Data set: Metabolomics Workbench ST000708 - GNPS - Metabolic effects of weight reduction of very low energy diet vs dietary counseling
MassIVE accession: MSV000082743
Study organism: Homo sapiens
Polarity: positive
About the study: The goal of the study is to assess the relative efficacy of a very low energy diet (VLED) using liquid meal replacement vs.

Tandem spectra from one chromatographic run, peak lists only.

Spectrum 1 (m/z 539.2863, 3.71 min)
ProductMz     norm. int.
105.1217      1
213.0029      3
403.9682      2
405.2358      30
405.2713      2
419.2504      2
479.2674      100
539.2902      14

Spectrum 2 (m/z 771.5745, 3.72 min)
ProductMz     norm. int.
184.0718      8
381.3079      3
413.2681      100
711.3911      5
753.5275      25

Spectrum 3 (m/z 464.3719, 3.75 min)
ProductMz     norm. int.
74.0978       14
341.0126      6
343.0129      10
381.2334      5
382.3125      3
423.3229      100
429.0975      8
429.3795      4
431.0794      8
431.1012      5
447.1113      7
447.1295      3
447.2800      9
464.3730      30

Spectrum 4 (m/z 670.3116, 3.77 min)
ProductMz     norm. int.
485.1015      2
541.1541      11
541.1827      2
550.0922      2
597.2165      17
610.2976      1
610.4510      1
634.3618      4
634.3933      1
639.2445      1
653.1387      2
653.2844      100
653.3794      3
670.3043      24

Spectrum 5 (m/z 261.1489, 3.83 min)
ProductMz     norm. int.
98.9765       100
99.9788       26
140.0008      21
140.9600      6
141.0036      15
141.0374      7
158.9961      15
159.0344      21
159.9988      9
160.0354      19
200.0560      9
200.9757      6
201.0157      15
201.0648      21

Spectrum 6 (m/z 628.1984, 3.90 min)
ProductMz     norm. int.
207.0316      9
223.0629      26
241.0796      4
266.9991      25
281.0508      20
297.0833      7
341.0169      20
355.0698      99
371.1003      100
429.0917      16
445.1202      29
593.1621      7
611.1732      6
628.1944      78

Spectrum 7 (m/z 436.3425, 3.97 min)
ProductMz     norm. int.
113.1340      5
149.0232      50
167.0354      9
261.1508      3
261.1612      3
279.1615      11
335.1966      2
353.2086      2
391.2835      50
395.3080      2
418.3529      3
419.3167      12
419.3513      4
436.3439      100

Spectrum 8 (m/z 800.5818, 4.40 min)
ProductMz     norm. int.
184.0722      19
780.0540      1
782.5712      100
800.5755      52

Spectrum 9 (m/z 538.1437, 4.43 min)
ProductMz     norm. int.
191.0041      4
207.0326      52
223.0638      90
281.0524      100
283.0443      7
297.0857      14
299.0619      14
341.0174      5
415.0410      6
431.0598      4
503.1071      10
505.1099      5
521.1208      42
538.1511      52

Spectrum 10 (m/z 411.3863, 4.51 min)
ProductMz     norm. int.
57.0712       5
67.0555       6
74.0976       7
81.0729       4
109.1015      44
127.1096      13
150.0193      4
267.2650      6
303.3094      4
321.3087      5
338.3428      27
393.3625      12
393.3854      8
411.3835      100

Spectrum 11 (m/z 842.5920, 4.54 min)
ProductMz     norm. int.
184.0724      16
413.2691      1
414.2661      1
452.3709      1
524.3766      1
672.4569      1
806.5740      24
824.5803      48
842.5899      100

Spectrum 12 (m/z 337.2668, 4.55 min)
ProductMz     norm. int.
134.0386      13
178.1265      5
183.1630      16
194.0637      16
216.9528      100
235.1372      12
254.1556      9
277.0059      10
277.0223      29

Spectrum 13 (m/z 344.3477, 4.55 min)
ProductMz     norm. int.
98.9854       4
152.0617      2
153.0687      1
174.9952      4
215.0257      3
228.0934      1
233.0356      2
251.0031      5
251.0435      2
327.0109      10
327.0792      35
327.1889      1
329.1418      1
344.3502      100

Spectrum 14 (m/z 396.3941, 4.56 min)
ProductMz     norm. int.
59.0639       62
95.0810       4
101.0613      7
123.1179      4
321.3066      7
338.3423      100
379.3688      8
396.3911      23

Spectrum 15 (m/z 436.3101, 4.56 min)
ProductMz     norm. int.
71.0864       3
98.9769       2
149.0230      16
167.0285      2
279.1490      5
374.2944      2
376.2908      65
376.3202      1
391.2935      22
418.3910      2
419.1550      1
419.3118      3
419.3249      7
436.3141      100

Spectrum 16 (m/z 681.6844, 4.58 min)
ProductMz     norm. int.
241.1959      3
271.2393      4
279.1107      7
335.1714      10
335.1972      5
344.3511      58
453.1246      8
509.1747      12
509.1942      31
565.2448      13
565.2651      2
621.3138      100
621.3906      8
664.4798      7

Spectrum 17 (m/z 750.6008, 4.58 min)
ProductMz     norm. int.
184.0710      3
301.1428      1
360.3303      4
413.2666      100
644.2952      1
679.5212      1
732.4940      2

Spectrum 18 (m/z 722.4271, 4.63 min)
ProductMz     norm. int.
101.1086      1
102.1280      15
509.1881      2
565.2493      1
621.3101      23
722.4266      100

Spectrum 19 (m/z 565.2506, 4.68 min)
ProductMz     norm. int.
159.0840      1
205.0385      1
215.1396      2
223.0513      12
241.0560      1
243.1763      1
271.2083      4
279.1155      10
297.1215      1
335.1810      6
397.0609      4
453.1232      15
509.1883      49
565.2468      100

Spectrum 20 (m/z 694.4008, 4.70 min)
ProductMz     norm. int.
74.0980       7
184.0754      2
279.1140      1
509.1862      4
509.2396      1
565.2415      1
565.2596      1
579.5309      12
621.3104      29
692.1915      1
692.2513      1
694.3991      100

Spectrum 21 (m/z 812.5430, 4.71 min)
ProductMz     norm. int.
184.0726      13
337.2783      1
643.3055      1
794.5696      25
795.5080      1
812.5518      100

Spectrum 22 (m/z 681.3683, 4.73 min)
ProductMz     norm. int.
215.1420      2
223.0520      4
271.2067      5
279.1151      5
335.1785      9
397.0612      1
453.1244      9
509.1868      37
565.2495      35
619.3335      2
621.3112      100
622.3157      1
681.3723      5

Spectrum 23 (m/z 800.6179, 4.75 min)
ProductMz     norm. int.
184.0734      21
782.5704      100

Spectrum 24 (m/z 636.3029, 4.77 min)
ProductMz     norm. int.
268.1145      11
421.1002      7
563.2341      25
576.3500      25
618.5364      26
619.3027      100
621.2882      75
621.3004      17

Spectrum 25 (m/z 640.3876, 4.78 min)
ProductMz     norm. int.
223.0512      2
280.1181      2
335.1776      2
336.1798      3
337.1845      2
454.1279      3
455.1300      4
509.1845      2
510.1893      10
511.1928      19
566.2513      5
567.2554      18
622.3160      3
623.3181      100

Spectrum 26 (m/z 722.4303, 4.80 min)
ProductMz     norm. int.
100.1126      1
101.1085      1
102.1286      17
453.1248      1
509.1833      3
565.2498      2
621.3119      36
663.4534      1
722.4304      100

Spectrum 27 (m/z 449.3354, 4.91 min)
ProductMz     norm. int.
59.0634       48
71.0909       3
184.0751      3
449.3342      100

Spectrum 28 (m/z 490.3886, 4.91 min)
ProductMz     norm. int.
55.0599       3
83.0829       4
100.1134      46
100.1352      1
317.1422      1
490.3891      100

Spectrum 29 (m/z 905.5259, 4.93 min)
ProductMz     norm. int.
220.1824      4
761.4492      31
761.4830      42
820.5209      28
820.5571      100
823.5681      16
843.5478      16
845.5536      16
845.5864      8
847.5947      8

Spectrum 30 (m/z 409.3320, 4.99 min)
ProductMz     norm. int.
71.0872       8
72.0963       10
149.0242      76
150.0263      42
151.0743      10
165.0957      9
167.0282      10
177.0901      11
286.9903      11
307.2359      7
308.2120      10
367.3671      7
392.2861      83
409.3356      100

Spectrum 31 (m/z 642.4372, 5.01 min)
ProductMz     norm. int.
105.0696      18
328.2448      14
467.3708      4
505.3449      12
507.4098      5
519.3318      11
601.4459      12
601.4734      15
606.4520      12
607.4604      7
625.2964      7
625.4120      100
625.4570      5
642.4388      58

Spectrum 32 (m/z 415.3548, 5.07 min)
ProductMz     norm. int.
123.0829      6
145.0966      2
151.0748      42
165.0872      10
177.0925      16
191.1074      19
201.1291      4
205.1188      14
215.1651      3
219.1408      5
355.7323      4
364.7333      4
398.3650      6
415.3577      100

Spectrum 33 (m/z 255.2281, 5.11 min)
ProductMz     norm. int.
57.0757       26
69.0733       100
93.0691       33
129.0419      39
129.0507      39
136.1165      13
154.0911      14
171.0552      60
171.0709      45
196.1440      32
213.0878      67
213.1118      92

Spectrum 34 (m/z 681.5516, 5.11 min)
ProductMz     norm. int.
468.4691      3
468.5019      1
474.4692      2
492.4805      2
498.4854      17
509.1858      1
565.2537      1
621.3021      1
622.4766      34
639.3297      1
664.4524      1
681.5522      100

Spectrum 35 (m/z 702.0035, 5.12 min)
ProductMz     norm. int.
86.0990       2
124.9951      2
184.0729      74
185.0769      6
360.9809      3
445.1137      2
456.2655      5
474.4686      11
492.4748      11
492.4955      4
663.4623      2
669.3828      4
669.4088      2
702.0057      100

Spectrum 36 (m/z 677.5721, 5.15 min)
ProductMz     norm. int.
124.9995      2
184.0733      100
185.0750      35
186.0781      15
659.5337      3
675.3962      4

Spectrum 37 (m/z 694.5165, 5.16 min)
ProductMz     norm. int.
236.2423      2
474.4681      11
492.4721      11
492.4990      1
579.5032      2
579.5380      15
610.3743      3
654.3746      1
654.4222      7
664.9888      5
665.4952      3
677.5138      1
692.3192      3
694.5173      100

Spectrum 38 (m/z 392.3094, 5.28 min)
ProductMz     norm. int.
57.0717       2
71.0876       3
72.0914       1
113.1331      2
114.1364      1
121.0283      2
149.0232      100
150.0266      48
167.0340      12
168.0374      6
261.1454      1
262.1523      2
279.1577      2
280.1627      5

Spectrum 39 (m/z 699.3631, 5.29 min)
ProductMz     norm. int.
184.0634      7
184.0736      16
476.4887      7
516.4682      57
640.3977      9
640.4459      4
640.4694      100

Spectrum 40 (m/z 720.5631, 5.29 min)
ProductMz     norm. int.
184.0720      26
280.2641      19
346.0157      14
370.2458      11
461.7869      21
500.4811      94
518.4933      100
636.3840      17
650.4271      20
654.4140      13
680.4259      46
691.0025      62
691.4965      13
718.2597      29

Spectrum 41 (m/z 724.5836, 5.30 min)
ProductMz     norm. int.
146.9815      2
540.4735      14
541.4803      64
664.4692      11
665.4715      100
722.2391      3

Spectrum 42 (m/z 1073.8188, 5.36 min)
ProductMz     norm. int.
540.4652      9
664.4645      22
664.5321      2
711.5294      2
723.5432      100
723.5956      3
724.5057      2
724.5253      1
724.5532      8
988.9720      1
1013.4772     3
1042.9857     3
1073.8215     39

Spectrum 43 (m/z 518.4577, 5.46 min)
ProductMz     norm. int.
88.1125       26
167.0703      1
367.3483      6
431.3440      19
501.1706      7
518.4600      100

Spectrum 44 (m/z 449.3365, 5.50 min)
ProductMz     norm. int.
59.0632       100
102.1245      6
149.0289      4
150.0223      11
165.0800      2
165.0876      6
166.0929      8
366.2454      11
431.3663      12
431.3898      42

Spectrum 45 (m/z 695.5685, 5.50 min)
ProductMz     norm. int.
184.0750      2
469.4038      1
482.4832      2
506.4803      1
506.5010      1
512.5039      13
580.5215      2
580.5494      8
636.4883      22
636.5308      4
695.5654      100

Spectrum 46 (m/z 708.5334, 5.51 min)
ProductMz     norm. int.
88.1081       2
184.0723      3
455.7918      2
455.8235      1
456.3178      1
488.4794      10
506.4781      2
506.4974      9
525.5098      1
525.5325      1
668.4291      2
669.4056      2
679.0229      3
708.5370      100

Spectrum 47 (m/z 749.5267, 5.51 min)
ProductMz     norm. int.
184.0695      3
528.4714      2
566.4913      61
690.4842      100
711.5502      5
712.5516      3
747.1595      2
747.2053      2

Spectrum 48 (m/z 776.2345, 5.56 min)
ProductMz     norm. int.
281.0497      15
297.0840      5
341.0157      13
355.0695      32
371.1003      28
429.0869      18
445.1212      17
503.1068      12
519.1390      5
571.4719      6
593.4548      90
717.4460      100
741.1971      14
776.2324      96

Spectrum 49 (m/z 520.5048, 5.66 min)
ProductMz     norm. int.
184.0722      10
252.2721      8
264.2672      93
282.2788      13
520.5099      100

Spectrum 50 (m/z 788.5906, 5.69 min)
ProductMz     norm. int.
184.0741      21
185.0784      2
219.1705      1
701.5762      2
703.4742      1
729.4603      3
730.5413      85
770.5562      1
770.6058      2
770.6190      1
774.5539      1
788.5977      100

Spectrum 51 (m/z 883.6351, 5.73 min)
ProductMz     norm. int.
100.1107      5
244.9553      2
604.5244      1
604.5580      2
605.5173      1
605.5509      3
606.5491      5
725.5564      3
782.5917      1
823.5031      7
823.5337      18
865.5980      3
880.7565      1
883.6365      100

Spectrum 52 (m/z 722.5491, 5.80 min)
ProductMz     norm. int.
184.0736      3
185.0738      1
264.2698      1
280.2629      2
462.7991      1
502.5018      8
520.5064      9
521.5129      1
656.4376      1
663.4800      1
682.4497      3
693.0131      6
693.5190      2
722.5519      100

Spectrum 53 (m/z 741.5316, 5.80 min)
ProductMz     norm. int.
184.0724      13
444.2258      1
558.4611      3
600.4843      1
600.5128      1
666.5083      1
682.4570      21
703.5746      2
703.6290      2
704.5840      3
704.6070      1
725.5605      4
726.5462      2
741.5326      100

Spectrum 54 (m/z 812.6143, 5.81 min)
ProductMz     norm. int.
184.0734      18
671.5066      6
671.5329      2
753.5244      1
754.5396      2
756.5547      3
792.0442      1
794.5457      3
794.6088      69
802.5358      1
812.6159      100

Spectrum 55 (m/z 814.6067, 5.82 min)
ProductMz     norm. int.
184.0728      14
627.5437      1
631.4717      3
755.4604      2
756.5516      100
796.6138      7
814.6092      23

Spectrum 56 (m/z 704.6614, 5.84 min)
ProductMz     norm. int.
86.0971       3
124.9995      8
166.0614      1
184.0726      100
185.0752      44
627.4943      1
686.5681      13
702.3337      8

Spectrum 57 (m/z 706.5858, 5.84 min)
ProductMz     norm. int.
124.9998      1
184.0727      28
185.0759      11
186.0768      9
187.0794      1
688.5692      1
706.5817      100

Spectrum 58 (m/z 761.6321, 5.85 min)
ProductMz     norm. int.
184.0726      25
184.0992      1
185.0781      3
186.0787      1
502.5067      1
524.3054      1
703.5751      100

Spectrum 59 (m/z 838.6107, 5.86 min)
ProductMz     norm. int.
184.0727      14
778.0623      1
780.5554      100
820.5933      2
820.6262      9
838.6147      39

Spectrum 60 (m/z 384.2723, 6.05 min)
ProductMz     norm. int.
81.0854       2
88.1157       2
117.0869      4
132.0814      2
162.9471      23
175.1183      3
222.0186      11
262.2467      8
288.9302      3
323.9913      2
349.2221      4
367.2621      21
375.2671      21
384.2722      100
